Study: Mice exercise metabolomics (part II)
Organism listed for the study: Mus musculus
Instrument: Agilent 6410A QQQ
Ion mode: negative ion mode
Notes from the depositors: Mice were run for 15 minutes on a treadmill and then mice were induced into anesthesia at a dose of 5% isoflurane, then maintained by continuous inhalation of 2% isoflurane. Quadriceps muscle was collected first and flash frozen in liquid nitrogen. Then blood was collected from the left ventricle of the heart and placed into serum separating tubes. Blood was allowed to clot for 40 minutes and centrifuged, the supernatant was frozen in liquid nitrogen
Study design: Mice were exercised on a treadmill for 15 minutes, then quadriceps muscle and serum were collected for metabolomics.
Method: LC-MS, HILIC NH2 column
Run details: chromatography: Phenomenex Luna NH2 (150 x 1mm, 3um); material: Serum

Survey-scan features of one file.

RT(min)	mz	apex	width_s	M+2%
27.05	314.915	9.8e2	11	-
27.05	268.159	7.4e2	16	-
27.05	446.243	6.9e2	10	-
27.07	339.041	1.5e3	24	-
27.07	199.813	1.3e3	28	-
27.07	517.281	9.6e2	42	-
27.09	268.907	7.1e2	6	-
27.09	330.083	6.8e2	15	-
27.10	261.062	1.9e3	25	-
27.10	171.144	1.6e3	20	-
27.10	1080.277	1.5e3	10	-
27.10	437.272	9.8e2	11	-
27.10	341.042	6.7e2	4	-
27.12	1150.660	1.7e3	10	-
27.12	463.287	1.1e3	26	-
27.12	1142.234	1.1e3	10	-
27.14	1170.496	1.1e3	9	-
27.14	470.264	8.3e2	17	-
27.14	485.274	7.6e2	14	-
27.14	290.911	6.9e2	9	-
27.15	195.816	1.8e3	22	-
27.15	116.966	6.5e2	6	-
27.17	255.826	1.7e3	8	-
27.17	199.809	1.3e3	6	-
27.17	519.274	7.6e2	15	-
27.17	186.976	6.7e2	4	-
27.19	256.240	9.9e2	4	-
27.19	444.242	8.8e2	7	-
27.19	345.094	8.7e2	31	-
27.19	460.242	8.5e2	25	-
27.19	233.053	7.8e2	13	-
27.20	134.900	1.7e3	35	-
27.20	297.826	1.4e3	6	-
27.20	515.291	1.0e3	18	-
27.22	325.025	1.7e3	47	-
27.22	219.848	1.2e3	8	-
27.22	274.056	9.2e2	15	-
27.24	174.065	1.3e3	21	-
27.24	327.022	8.7e2	46	-
27.25	257.826	1.9e3	8	-
27.25	433.305	1.8e3	5	-
27.25	285.105	1.6e3	40	-
27.25	155.951	9.7e2	17	-
27.25	494.974	6.6e2	31	-
27.25	116.969	6.5e2	14	-
27.27	1085.222	1.9e3	7	-
27.27	449.299	9.3e2	19	-
27.29	173.965	1.8e3	18	-
27.29	174.963	1.7e3	18	-
27.29	176.054	1.6e3	6	-
27.29	171.146	1.6e3	16	-
27.29	227.210	1.2e3	9	-
27.30	263.060	9.5e2	32	-
27.32	235.189	2.0e3	9	-
27.32	177.046	1.1e3	31	-
27.32	311.917	1.0e3	13	-
27.32	211.938	9.3e2	19	-
27.32	880.022	6.8e2	32	-
27.34	193.060	1.4e3	24	-
27.34	115.083	1.3e3	40	-
27.34	299.825	1.3e3	59	-
27.34	447.284	8.5e2	13	-
27.34	327.026	7.6e2	8	-
27.35	293.186	7.8e2	10	-
27.37	310.907	1.9e3	71	-
27.37	219.852	1.3e3	16	-
27.37	297.828	1.3e3	73	-
27.39	313.915	8.1e2	18	-
27.40	129.100	8.5e2	18	-
27.40	352.867	7.1e2	17	-
27.42	197.813	2.0e3	10	-
27.42	268.906	9.1e2	25	-
27.42	162.843	7.9e2	8	-
27.42	880.028	6.9e2	8	-
27.42	663.353	6.8e2	18	-
27.42	270.941	6.7e2	10	-
27.44	227.207	1.3e3	6	-
27.44	330.978	1.2e3	21	-
27.44	160.847	1.1e3	12	-
27.44	417.074	7.2e2	18	-
27.45	311.913	1.1e3	20	-
27.45	396.869	8.8e2	10	-
27.45	274.888	8.4e2	19	-
27.45	230.995	7.8e2	12	-
27.47	272.892	1.8e3	17	-
27.47	255.828	1.6e3	11	-
27.47	250.986	1.1e3	22	-
27.47	260.923	9.0e2	12	-
27.49	212.934	1.0e3	14	-
27.49	293.183	7.0e2	20	-
27.50	119.036	2.2e3	19	-
27.50	261.065	1.8e3	19	-
27.50	314.911	1.6e3	8	-
27.52	257.931	1.4e3	23	-
27.52	253.019	8.0e2	17	-
27.52	261.130	6.4e2	14	-
27.54	174.959	1.5e3	29	-
27.54	289.914	9.3e2	29	-
27.54	885.552	8.3e2	21	-
27.54	129.096	7.2e2	28	-
27.55	366.893	1.2e3	35	-
27.57	256.240	1.0e3	33	-
27.59	334.154	8.6e2	69	-
27.60	255.828	1.3e3	11	-
27.60	515.283	7.4e2	22	-
27.60	136.898	6.9e2	27	-
27.62	208.074	1.6e3	7	-
27.62	219.851	1.1e3	41	-
27.62	177.046	8.9e2	10	-
27.62	290.914	8.5e2	30	-
27.62	380.982	7.3e2	21	-
27.64	196.911	1.5e3	34	-
27.64	289.916	1.1e3	8	-
27.64	280.991	1.0e3	17	-
27.64	192.074	9.7e2	47	-
27.64	195.036	8.5e2	9	-
27.64	221.849	7.4e2	9	-
27.65	396.870	1.2e3	20	-
27.65	248.049	1.1e3	26	-
27.65	330.978	9.0e2	8	-
27.65	470.261	8.0e2	27	-
27.65	156.951	7.4e2	23	-
27.67	211.936	1.2e3	23	-
27.67	230.991	8.9e2	14	-
27.67	160.847	7.4e2	13	-
27.67	416.273	6.6e2	46	-
27.69	272.888	2.0e3	24	-
27.69	285.107	1.9e3	10	-
27.69	208.077	1.7e3	52	-
27.69	339.038	1.3e3	39	-
27.69	330.982	9.7e2	32	-
27.69	337.904	9.5e2	66	-
27.69	259.926	8.8e2	14	-
27.69	501.270	8.5e2	36	-
27.69	174.064	7.8e2	43	-
27.69	129.095	7.1e2	6	-
27.70	197.812	1.8e3	80	-
27.70	212.936	9.6e2	13	-
27.70	199.809	9.3e2	14	-
27.70	350.870	7.4e2	9	-
27.70	327.028	7.3e2	16	-
27.72	241.223	7.4e2	9	-
27.74	270.902	8.7e2	13	-
27.74	345.100	7.0e2	10	-
27.74	341.041	6.8e2	14	-
27.75	227.206	1.3e3	22	-
27.75	515.288	6.6e2	13	-
27.77	176.050	2.1e3	24	-
27.77	155.951	7.5e2	16	-
27.80	280.989	1.1e3	9	-
27.80	329.929	7.3e2	14	-
27.80	331.924	7.0e2	39	-
27.82	129.100	1.0e3	7	-
27.82	433.297	9.3e2	13	-
27.82	274.886	8.6e2	23	-
27.84	134.900	1.9e3	21	-
27.84	193.061	1.2e3	6	-
27.84	176.904	8.1e2	12	-
27.85	268.908	8.7e2	6	-
27.85	162.846	8.3e2	6	-
27.85	160.849	7.4e2	21	-
27.87	364.895	1.9e3	18	-
27.87	214.919	1.4e3	41	-
27.87	209.072	8.8e2	4	-
27.87	806.989	8.0e2	95	-
27.89	171.143	2.0e3	29	-
27.89	287.915	2.0e3	7	-
27.89	248.049	1.2e3	20	-
27.89	129.096	9.3e2	25	-
27.89	330.088	6.5e2	5	-
27.90	195.910	9.5e2	34	-
27.90	195.039	8.0e2	7	-
27.92	433.301	9.9e2	26	-
27.94	705.994	6.7e2	59	-
27.95	221.847	7.1e2	19	-
27.97	174.960	1.7e3	12	-
27.97	193.057	1.4e3	7	-
27.97	311.910	9.0e2	10	-
27.99	487.285	1.1e3	8	-
27.99	121.035	8.2e2	73	-
27.99	350.863	7.9e2	58	-
27.99	155.951	7.4e2	12	-
27.99	433.298	7.3e2	8	-
27.99	444.977	7.2e2	5	-
28.00	261.062	2.0e3	32	-
28.00	268.907	9.7e2	19	-
28.02	257.824	1.2e3	26	-
28.02	313.912	8.9e2	40	-
28.02	694.960	8.2e2	53	-
28.04	209.939	2.0e3	47	-
28.04	235.189	1.6e3	10	-
28.04	177.049	9.8e2	21	-
28.04	259.925	8.2e2	6	-
28.04	470.261	6.7e2	27	-
28.05	366.890	1.1e3	23	-
28.05	487.291	9.7e2	13	-
28.05	280.989	9.5e2	17	-
28.05	997.013	8.5e2	32	-
28.05	234.009	7.3e2	7	-
28.05	198.958	7.3e2	25	-
